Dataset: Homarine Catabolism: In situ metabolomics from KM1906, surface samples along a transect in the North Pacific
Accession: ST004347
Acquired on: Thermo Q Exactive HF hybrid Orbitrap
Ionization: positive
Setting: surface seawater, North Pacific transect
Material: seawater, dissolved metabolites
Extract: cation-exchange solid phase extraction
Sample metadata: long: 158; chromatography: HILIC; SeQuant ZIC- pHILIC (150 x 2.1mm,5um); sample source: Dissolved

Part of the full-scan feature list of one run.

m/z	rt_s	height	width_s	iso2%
320.969	958	1.7e4	10	-
596.878	959	2.9e4	41	-
547.915	959	2.2e4	56	-
227.257	959	1.7e4	21	-
626.845	961	1.8e4	13	-
195.122	961	1.7e4	74	-
73.077	962	2.2e4	110	-
600.849	963	2.9e4	146	-
295.973	963	2.1e4	104	-
133.097	964	3.1e4	36	-
184.889	967	2.6e4	64	-
357.973	967	2.4e4	79	-
124.041	967	1.9e4	55	-
210.196	967	1.8e4	27	-
678.826	968	1.6e4	77	-
513.945	969	2.4e4	83	-
421.873	969	1.7e4	24	-
169.086	970	1.6e4	80	-
577.870	972	2.1e4	28	-
591.922	974	1.8e4	64	-
123.081	974	1.8e4	25	-
156.991	978	4.9e4	6	-
362.928	978	2.9e4	47	-
230.175	978	2.0e4	39	-
422.912	978	1.9e4	92	-
109.065	979	1.9e4	227	-
89.060	979	1.8e4	17	-
215.164	979	1.8e4	105	-
108.045	979	1.7e4	30	-
256.165	979	1.6e4	9	-
578.867	980	3.9e4	86	-
243.936	980	1.7e4	35	-
382.129	980	1.6e4	35	-
444.894	982	2.6e4	117	-
354.051	982	1.7e4	24	-
599.852	982	1.7e4	83	-
500.890	983	4.0e4	107	-
552.871	983	3.6e4	19	-
435.950	983	3.0e4	61	-
477.869	983	2.0e4	13	-
443.898	983	1.9e4	65	-
364.866	983	1.8e4	36	-
86.097	983	1.7e4	10	-
202.180	983	1.7e4	77	-
197.153	983	1.6e4	23	-
473.897	984	2.8e4	67	-
468.941	984	2.2e4	23	-
198.149	985	2.0e4	87	-
127.112	985	1.7e4	78	-
227.256	985	1.7e4	23	-
209.153	985	1.7e4	75	-
216.159	985	1.6e4	152	-
212.212	986	1.7e4	75	-
170.154	986	1.6e4	104	-
318.938	987	5.1e4	167	-
244.933	987	4.4e4	134	-
518.901	987	3.6e4	106	-
249.185	987	1.8e4	28	-
77.039	988	4.1e4	32	-
522.872	988	3.5e4	136	-
504.861	988	2.8e4	52	-
579.866	988	1.7e4	73	-
626.846	988	1.7e4	25	-
395.919	989	5.6e4	182	-
573.912	989	2.9e4	8	-
189.113	989	1.6e4	54	-
124.041	990	1.7e4	8	-
495.935	991	2.5e4	81	-
471.935	993	1.6e4	35	-
398.913	994	3.4e4	145	-
111.117	994	1.7e4	179	-
138.091	994	1.6e4	17	-
393.957	995	2.6e4	97	-
499.893	996	2.1e4	111	-
338.870	996	1.7e4	49	-
304.899	997	4.1e4	179	-
595.881	997	1.6e4	10	-
251.985	1001	1.6e4	84	-
202.143	1002	1.9e4	97	-
101.079	1002	1.8e4	142	-
186.149	1002	1.7e4	15	-
123.081	1003	1.7e4	7	-
112.095	1003	1.6e4	76	-
227.255	1004	1.9e4	18	-
212.164	1005	1.9e4	52	-
462.146	1005	1.6e4	45	-
185.154	1006	1.8e4	254	-
581.842	1006	1.8e4	29	-
241.003	1006	1.6e4	11	-
127.073	1007	4.5e4	14	-
69.045	1007	4.4e4	12	-
144.081	1007	2.7e4	17	-
84.045	1007	2.1e4	5	-
108.056	1007	1.7e4	35	-
172.133	1007	1.6e4	7	-
97.040	1008	8.5e4	18	-
96.056	1008	6.8e4	13	-
85.051	1008	6.3e4	12	-
120.056	1008	6.2e4	15	-
123.055	1008	4.3e4	11	-
